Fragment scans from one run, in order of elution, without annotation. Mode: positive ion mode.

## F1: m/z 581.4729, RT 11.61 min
133.0995;2% 193.1593;2% 227.2000;2% 228.2078;2% 323.2568;2% 337.0973;2% 411.3589;10% 412.3632;3% 579.4740;3% 581.4739;100%

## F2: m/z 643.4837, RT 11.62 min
115.0764;56% 117.0921;66% 175.1304;100% 186.1222;48% 233.1739;77% 389.2500;78% 447.2909;76% 505.3344;65% 563.3736;68% 621.4172;63%

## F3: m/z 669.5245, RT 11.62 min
325.2005;14% 343.2200;17% 365.1362;51% 385.2311;26% 387.2505;21% 648.1003;14% 648.4363;20% 666.5624;25% 667.5135;13% 669.5288;100%

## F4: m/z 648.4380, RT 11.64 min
186.1232;12% 337.1032;100% 338.1045;13% 389.2519;15% 438.2867;10% 447.2896;18% 467.3062;10% 505.3307;15% 621.4146;14% 648.4371;45%

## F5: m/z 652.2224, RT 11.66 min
337.1019;100% 338.1073;20% 648.4421;6% 648.7717;13% 649.1032;9%

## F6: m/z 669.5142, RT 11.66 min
325.1970;20% 365.1363;58% 385.2358;95% 386.2375;35% 387.2462;34% 648.4318;25% 666.5722;36% 667.4891;22% 667.5693;25% 669.5179;100%

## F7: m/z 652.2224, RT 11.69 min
337.1042;100% 338.1063;22% 648.4398;8% 648.7764;11% 649.1116;9% 649.4390;4%

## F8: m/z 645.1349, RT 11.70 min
117.0902;90% 175.1323;82% 186.1235;64% 215.1452;48% 233.1729;72% 389.2521;70% 447.2905;100% 505.3328;67% 563.3744;69% 621.4189;96%

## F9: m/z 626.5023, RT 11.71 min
183.1034;9% 195.1006;20% 317.1706;64% 333.2040;13% 345.2028;16% 411.3576;16% 471.3658;7% 623.4606;18% 623.5095;15% 626.5040;100%

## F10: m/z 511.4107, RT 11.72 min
227.1393;100% 228.1446;17% 509.4404;5% 511.4102;33%

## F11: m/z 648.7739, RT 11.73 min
175.1339;20% 186.1235;20% 233.1725;18% 337.1028;100% 389.2513;28% 409.2630;17% 447.2926;26% 505.3356;25% 621.4179;22% 648.7734;39%

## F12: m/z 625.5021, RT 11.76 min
183.1030;10% 196.0868;7% 211.0914;7% 235.1725;9% 312.2033;9% 317.1653;8% 471.3764;11% 622.5494;13% 623.4984;11% 625.4996;100%

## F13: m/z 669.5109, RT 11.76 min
263.1276;16% 281.1321;13% 365.1318;34% 385.2334;100% 387.2489;17% 389.2257;15% 648.0998;19% 666.5617;21% 667.5486;17% 669.5153;71%

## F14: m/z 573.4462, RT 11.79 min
227.1988;100% 233.1141;15% 261.1075;10% 261.1461;6% 269.2463;6% 283.2653;8% 291.1931;14% 337.1042;17% 365.1325;7% 573.4450;21%

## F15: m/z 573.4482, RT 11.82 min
227.2003;100% 233.1143;19% 261.1468;9% 263.1627;12% 291.1905;14% 292.1975;7% 337.1040;8% 365.1324;7% 571.4544;6% 573.4516;28%

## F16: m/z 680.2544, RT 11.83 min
283.2606;14% 337.1034;46% 338.1079;8% 365.1353;100% 366.1409;13% 367.1335;4% 677.5285;6%

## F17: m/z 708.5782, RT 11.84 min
337.1053;9% 365.1353;100% 366.1370;21% 367.1402;6% 427.2066;5% 453.2902;5% 708.5818;39%

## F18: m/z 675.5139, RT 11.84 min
226.9509;13% 283.2629;71% 284.2715;16% 325.2743;7% 337.1051;54% 365.1340;100% 366.1397;14% 389.2275;15% 673.5085;15% 675.5151;53%

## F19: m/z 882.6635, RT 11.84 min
125.0976;15% 163.1501;13% 215.1778;12% 309.2749;21% 395.3661;10% 568.4400;10% 765.5777;11% 879.6487;19% 880.6721;18% 882.6652;100%

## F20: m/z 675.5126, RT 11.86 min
195.1230;7% 283.2223;5% 283.2609;64% 284.2640;7% 337.1031;60% 365.1327;100% 366.1348;6% 563.3812;6% 673.5141;14% 675.5151;51%

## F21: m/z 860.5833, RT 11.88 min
175.1330;9% 233.1725;25% 409.2624;17% 621.4208;8% 662.6232;11% 792.5922;100% 793.5966;43% 794.5934;15% 857.6592;9% 858.6438;9%

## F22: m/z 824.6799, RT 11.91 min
133.0850;9% 133.0985;10% 255.2301;100% 256.2356;18% 299.2560;12% 337.1024;12% 511.4176;11% 821.5814;16% 822.6216;10% 824.6757;34%

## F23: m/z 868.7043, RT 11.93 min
255.2314;100% 256.2336;16% 257.2419;9% 323.1180;9% 436.2226;8% 439.2322;9% 865.6793;21% 866.6609;23% 866.6960;23% 868.7112;35%

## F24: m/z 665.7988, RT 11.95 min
117.0906;9% 157.1196;6% 175.1340;10% 233.1746;6% 325.1975;6% 365.1363;20% 389.2400;6% 447.2938;8% 663.4788;7% 663.5523;100%

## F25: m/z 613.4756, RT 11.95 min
255.2294;11% 283.2611;72% 284.2626;14% 299.1616;11% 301.1734;82% 309.2776;100% 311.2970;24% 329.2064;22% 610.5815;13% 613.4778;26%

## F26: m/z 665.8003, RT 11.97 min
117.0896;13% 175.1328;11% 186.1237;7% 309.2825;12% 311.2934;8% 365.1345;17% 389.2498;7% 445.2750;8% 505.3309;8% 663.5531;100%

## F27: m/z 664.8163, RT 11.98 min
175.1340;91% 233.1740;82% 291.2186;60% 311.2903;67% 365.1351;100% 389.2513;55% 445.2744;66% 503.3116;74% 563.3769;70% 621.4154;62%

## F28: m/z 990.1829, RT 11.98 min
99.0800;29% 117.0923;56% 186.1252;49% 215.1625;28% 273.1866;39% 986.7184;36% 987.2150;100% 987.7173;90% 988.2096;65% 990.1752;85%

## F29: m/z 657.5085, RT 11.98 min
309.2773;100% 310.2827;26% 311.2886;6% 371.2493;5% 373.2325;7% 655.5340;7% 657.5152;10%

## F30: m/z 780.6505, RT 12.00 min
133.1013;8% 195.1176;8% 255.2313;100% 256.2287;12% 283.2558;15% 337.1026;8% 421.3520;8% 681.0093;11% 777.5885;10% 778.5966;11%

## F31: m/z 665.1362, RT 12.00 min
117.0934;11% 175.1328;19% 233.1750;19% 365.1348;14% 445.2780;9% 447.2899;12% 505.3300;13% 563.3826;14% 621.4142;10% 663.5507;100%

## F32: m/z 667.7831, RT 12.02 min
281.1369;31% 365.1358;38% 389.2464;30% 447.2873;36% 505.3258;36% 621.4075;42% 664.5511;56% 665.5573;74% 665.6138;33% 667.7844;100%

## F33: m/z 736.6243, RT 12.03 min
137.0951;13% 255.2304;100% 256.2344;25% 283.2644;28% 453.2903;11% 454.3016;12% 481.3283;12% 732.5328;10% 734.5231;13% 734.6498;10%

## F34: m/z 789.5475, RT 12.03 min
159.1136;14% 297.0987;14% 298.0926;16% 445.2289;51% 531.4169;12% 721.6155;13% 785.6003;35% 786.5943;29% 787.6277;41% 789.5456;100%

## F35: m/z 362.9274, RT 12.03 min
90.9793;16% 105.0340;100% 106.0288;10% 135.0353;8% 144.9783;7% 163.0759;67% 164.0769;26% 227.9535;8% 243.0953;26% 361.1762;9%

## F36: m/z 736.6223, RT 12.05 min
177.1066;15% 255.2319;100% 256.2361;46% 283.2607;15% 412.3614;12% 453.2962;44% 455.3161;17% 477.3280;12% 528.3896;17% 736.6147;19%

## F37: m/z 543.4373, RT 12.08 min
160.1273;8% 177.0949;8% 201.0923;11% 226.9461;11% 259.1635;100% 260.1692;20% 309.0883;8% 528.4100;10% 541.4252;21% 543.4438;14%

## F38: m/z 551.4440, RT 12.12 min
121.0698;16% 150.1379;22% 189.0591;16% 209.1503;14% 291.1908;15% 295.2029;100% 296.2070;46% 297.3313;14% 549.4949;19% 551.4447;44%

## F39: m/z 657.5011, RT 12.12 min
117.0900;8% 175.1304;9% 309.2767;100% 310.2807;21% 311.2927;10% 389.2507;7% 447.2860;6% 459.3705;7% 655.4872;6% 655.5286;7%

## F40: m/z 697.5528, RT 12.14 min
95.0699;15% 188.1552;11% 312.2986;10% 383.2226;11% 412.2698;12% 631.4658;19% 694.5694;10% 695.5317;30% 695.5778;59% 697.5544;100%

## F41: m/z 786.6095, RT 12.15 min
81.0709;14% 297.0930;12% 353.1641;26% 443.3419;14% 531.4205;16% 782.5990;16% 783.5716;25% 783.6325;15% 784.5652;17% 786.6075;100%

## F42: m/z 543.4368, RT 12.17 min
112.0778;9% 121.0929;9% 201.0869;13% 227.2009;9% 259.1663;100% 260.1698;11% 283.2675;9% 337.1109;16% 528.5059;9% 543.4315;14%

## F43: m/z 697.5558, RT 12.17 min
226.9482;7% 255.2309;12% 311.2910;9% 387.2551;8% 411.2442;9% 413.2541;10% 631.4681;18% 695.4959;7% 695.5692;23% 697.5544;100%

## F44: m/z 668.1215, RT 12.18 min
117.0916;50% 186.1224;52% 389.2513;51% 438.2859;42% 447.2891;76% 467.3052;58% 505.3336;56% 621.4202;51% 665.5510;48% 668.1213;100%

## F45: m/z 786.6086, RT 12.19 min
279.0863;18% 308.2640;20% 353.1619;21% 445.2299;23% 445.3527;17% 782.6512;21% 783.5463;26% 784.5822;23% 784.6223;31% 786.6094;100%

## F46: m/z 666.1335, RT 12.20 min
117.0909;55% 186.1238;94% 233.1736;76% 273.1846;52% 389.2487;68% 447.2907;70% 505.3319;74% 563.3761;63% 621.4164;62% 663.5500;100%

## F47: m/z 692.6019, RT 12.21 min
255.2331;100% 256.2337;14% 283.2605;18% 297.2726;13% 298.2834;11% 667.4461;32% 667.7962;28% 668.1205;11% 690.5189;11% 692.6006;11%

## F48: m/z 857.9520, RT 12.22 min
233.1733;20% 273.1872;28% 291.2236;15% 365.1240;16% 621.4191;23% 680.6049;20% 792.5956;100% 793.6022;36% 855.6425;26% 855.6943;17%

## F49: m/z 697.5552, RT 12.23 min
190.0233;9% 256.2363;17% 311.2939;11% 413.2681;11% 439.3170;9% 631.4791;12% 694.5653;9% 695.5359;27% 695.5828;23% 697.5523;100%

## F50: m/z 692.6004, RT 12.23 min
209.1200;7% 213.1632;9% 255.2323;100% 256.2322;31% 283.2636;25% 309.2788;13% 667.7875;22% 668.1143;15% 689.5023;9% 690.5464;7%

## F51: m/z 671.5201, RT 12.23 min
263.1267;14% 387.2464;53% 388.2495;14% 602.5103;15% 667.7892;92% 668.1181;100% 668.4573;60% 668.7823;18% 669.1179;14% 671.5211;35%

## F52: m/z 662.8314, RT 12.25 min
117.0914;69% 175.1326;90% 215.1440;44% 233.1739;83% 389.2517;73% 438.2884;45% 447.2946;100% 505.3340;80% 563.3760;58% 621.4204;56%

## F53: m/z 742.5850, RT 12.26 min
215.1478;13% 226.9521;22% 397.3766;16% 411.3663;15% 496.3282;12% 739.5090;27% 739.6080;28% 740.5468;12% 740.5865;33% 742.5839;100%

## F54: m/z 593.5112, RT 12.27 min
93.0746;2% 198.1370;2% 227.2022;4% 255.2328;3% 283.2622;16% 284.2658;7% 337.1060;3% 365.1298;2% 591.4902;3% 593.5115;100%

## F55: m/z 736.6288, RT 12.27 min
226.9530;5% 255.2308;100% 256.2333;16% 257.2362;4% 283.2672;5% 297.2817;6% 736.6227;16%

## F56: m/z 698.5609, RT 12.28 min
309.2761;14% 311.2922;26% 383.2206;18% 401.2311;15% 411.2575;13% 631.4555;17% 695.5278;22% 695.5780;22% 696.5656;29% 698.5653;100%

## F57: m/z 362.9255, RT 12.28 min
90.9768;26% 91.0531;13% 105.0322;70% 158.9674;10% 163.0763;100% 164.0790;37% 171.1132;7% 243.0982;23% 244.0984;8% 361.2714;7%

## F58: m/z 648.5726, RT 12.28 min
255.2297;11% 337.1042;100% 338.1045;11%

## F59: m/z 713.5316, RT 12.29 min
151.1107;15% 223.1280;13% 309.2816;17% 375.2131;13% 401.2314;75% 402.2282;17% 403.2458;19% 667.7776;15% 711.5360;31% 713.5346;100%

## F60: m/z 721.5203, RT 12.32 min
121.0986;15% 227.1812;14% 309.2735;17% 437.3059;14% 497.2640;15% 609.3987;66% 667.4573;14% 667.7847;20% 719.5465;19% 721.5284;100%

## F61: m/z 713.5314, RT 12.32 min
309.2809;10% 366.1358;16% 371.2509;12% 401.2286;60% 402.2263;11% 403.2420;15% 613.4874;11% 711.4797;14% 711.5408;23% 713.5380;100%

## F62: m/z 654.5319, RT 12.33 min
117.0928;4% 309.2764;6% 337.1037;100% 337.2205;6% 338.1059;41% 339.1103;10% 343.2266;7% 369.2409;12% 651.5455;6% 654.5405;12%

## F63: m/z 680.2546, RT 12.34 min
243.0983;4% 337.1035;43% 338.1065;12% 365.1345;100% 366.1394;19%

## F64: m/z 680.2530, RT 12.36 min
337.1040;35% 338.1055;7% 365.1344;100% 366.1371;20%

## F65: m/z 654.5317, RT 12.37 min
309.2851;4% 337.1036;100% 338.1070;36% 339.1173;4% 343.2220;5% 369.2393;19% 654.5324;20%

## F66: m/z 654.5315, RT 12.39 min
283.2630;4% 337.1040;100% 338.1063;39% 343.2260;7% 369.2362;10% 651.5479;7% 654.5333;27%

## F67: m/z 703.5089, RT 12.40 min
162.9965;9% 226.9538;18% 309.2762;18% 365.1353;100% 366.1407;12% 418.2619;10% 591.3805;15% 700.5564;11% 701.5359;13% 703.5153;61%

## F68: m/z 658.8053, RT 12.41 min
117.0918;38% 175.1318;31% 233.1728;26% 309.2770;100% 310.2778;32% 311.2916;38% 505.3295;19% 621.4177;20% 627.4882;23% 656.5495;18%

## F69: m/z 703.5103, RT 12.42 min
163.0720;8% 309.2737;10% 311.2977;8% 365.1351;100% 366.1403;8% 391.2483;7% 591.3883;7% 699.5693;9% 701.5320;11% 703.5086;47%

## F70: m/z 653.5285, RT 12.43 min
337.1028;100% 338.1072;22% 651.5491;4% 653.5283;26%

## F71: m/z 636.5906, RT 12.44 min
227.2015;9% 281.2443;9% 283.2612;100% 284.2648;12% 309.2757;43% 311.2928;66% 312.2911;8% 325.2014;16% 337.1018;9% 636.5902;15%

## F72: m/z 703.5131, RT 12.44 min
145.1051;15% 226.9589;13% 307.2626;19% 309.2756;12% 311.2940;13% 312.3106;13% 365.1352;100% 366.1385;19% 701.5574;14% 703.5121;62%

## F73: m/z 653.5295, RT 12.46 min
337.1028;100% 338.1086;23% 653.5310;28%

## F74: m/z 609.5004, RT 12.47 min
158.9630;13% 226.9461;13% 255.2198;8% 283.2640;52% 311.2864;9% 311.3136;8% 325.2114;9% 337.1042;20% 365.1409;10% 609.5063;100%

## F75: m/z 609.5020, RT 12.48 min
183.1051;15% 255.2303;13% 267.1520;15% 283.2610;73% 284.2678;40% 299.1652;16% 311.1964;19% 311.2865;23% 337.1071;14% 609.5041;100%

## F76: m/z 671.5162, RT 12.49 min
365.1324;24% 367.3564;24% 387.2481;100% 667.7903;58% 668.1166;80% 668.4576;71% 668.7877;31% 669.1326;24% 669.5510;22% 671.5118;50%

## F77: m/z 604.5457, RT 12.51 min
133.0997;8% 138.1323;7% 255.2324;100% 256.2344;13% 261.1455;12% 283.2647;16% 337.1062;10% 347.1650;6% 365.1352;14% 601.4811;9%

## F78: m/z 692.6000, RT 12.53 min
239.1456;5% 255.2296;100% 256.2391;17% 283.2603;13% 297.2729;10% 298.2807;7% 409.2963;6% 627.4423;6% 689.5417;7% 690.5558;8%

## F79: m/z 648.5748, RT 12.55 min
255.2298;44% 256.2319;6% 283.2595;5% 337.1031;100% 338.1093;10%

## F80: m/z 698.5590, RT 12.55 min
283.2613;31% 307.2615;26% 311.2918;30% 387.2407;22% 447.2894;17% 695.5175;24% 695.5887;51% 696.5104;26% 696.5760;26% 698.5566;100%

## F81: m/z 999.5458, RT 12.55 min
175.1305;5% 337.1028;100% 338.1068;18% 685.4381;11% 686.4357;7%

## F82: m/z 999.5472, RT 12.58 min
337.1027;100% 338.1073;22% 685.4338;13% 686.4369;6%

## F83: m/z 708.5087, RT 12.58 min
365.1344;100% 366.1368;27% 495.2667;14% 551.3247;25% 552.3341;7% 607.3890;30% 608.3981;8% 663.4547;19% 705.5703;8% 706.5629;11%

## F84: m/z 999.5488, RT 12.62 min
337.1028;100% 338.1060;17% 685.4352;11%

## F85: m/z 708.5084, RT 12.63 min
365.1338;100% 366.1399;26% 495.2688;50% 496.2673;13% 551.3268;83% 552.3252;26% 607.3851;74% 608.3936;32% 663.4498;69% 664.4580;42%

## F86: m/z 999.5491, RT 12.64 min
337.1033;100% 338.1062;17% 685.4329;12% 686.4360;5%

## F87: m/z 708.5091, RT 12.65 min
365.1347;100% 366.1352;23% 495.2646;51% 551.3253;63% 552.3319;23% 607.3893;86% 608.3907;28% 663.4517;62% 664.4555;20% 665.4607;8%

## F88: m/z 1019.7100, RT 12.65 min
175.1303;40% 302.2039;21% 355.2790;28% 663.4460;22% 679.4633;28% 1016.2305;41% 1016.7285;100% 1017.2288;67% 1017.7279;42% 1019.7089;94%

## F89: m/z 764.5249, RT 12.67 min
100.1118;24% 233.1745;50% 409.2637;30% 447.2914;52% 467.3085;34% 679.4612;33% 761.6006;31% 762.5548;27% 762.5875;30% 764.5219;100%

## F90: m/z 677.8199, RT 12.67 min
175.1345;4% 337.1032;40% 338.1067;7% 365.1339;82% 366.1377;14% 551.3259;17% 607.3904;49% 608.3898;17% 663.4513;100% 664.4539;24%

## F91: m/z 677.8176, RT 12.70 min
233.1755;5% 337.1028;39% 338.1067;6% 365.1332;100% 366.1376;16% 551.3309;15% 607.3884;33% 608.3934;12% 663.4515;70% 664.4551;13%

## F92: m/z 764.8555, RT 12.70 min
117.0901;28% 367.2754;25% 438.8004;27% 505.3339;36% 621.4036;27% 679.4568;44% 680.4557;35% 737.4949;28% 762.5590;26% 764.8527;100%

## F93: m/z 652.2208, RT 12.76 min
255.2273;7% 337.1036;100% 338.1070;19% 339.1085;4%

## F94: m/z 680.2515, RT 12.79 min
175.1327;14% 337.1028;50% 338.1068;12% 365.1348;100% 366.1368;19% 447.2923;14% 495.2628;14% 505.3336;13% 551.3285;14% 607.3907;13%

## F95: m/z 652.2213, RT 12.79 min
255.2299;5% 337.1031;100% 338.1083;19%

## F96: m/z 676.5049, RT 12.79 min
117.0905;4% 175.1295;5% 337.1020;45% 338.1061;4% 365.1336;100% 366.1378;7% 607.3891;4% 663.4514;13%

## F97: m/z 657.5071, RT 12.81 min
216.9214;11% 283.2676;9% 307.2602;13% 309.2875;10% 317.1718;100% 637.9301;12% 653.5380;11% 654.5353;76% 655.5321;34% 657.5100;33%

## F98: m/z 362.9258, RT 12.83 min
77.0477;6% 90.9775;7% 105.0339;100% 106.0374;19% 107.0384;6% 157.0702;7% 163.0708;24% 164.9084;5% 289.1726;8% 293.0919;6%

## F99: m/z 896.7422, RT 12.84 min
283.2619;100% 285.0379;12% 285.2675;12% 318.2254;13% 365.1339;14% 445.3696;12% 893.6987;18% 894.6879;15% 894.7487;15% 896.7436;47%

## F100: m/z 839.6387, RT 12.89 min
117.0901;39% 175.1317;27% 177.1185;14% 226.9499;31% 311.2906;34% 380.2477;17% 679.4692;17% 837.6329;34% 837.6749;23% 839.6378;100%

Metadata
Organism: Homo sapiens
Mass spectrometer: maXis
Study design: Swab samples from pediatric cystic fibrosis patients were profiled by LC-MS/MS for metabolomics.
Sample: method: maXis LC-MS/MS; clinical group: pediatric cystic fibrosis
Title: Pediatric CF samples
MassIVE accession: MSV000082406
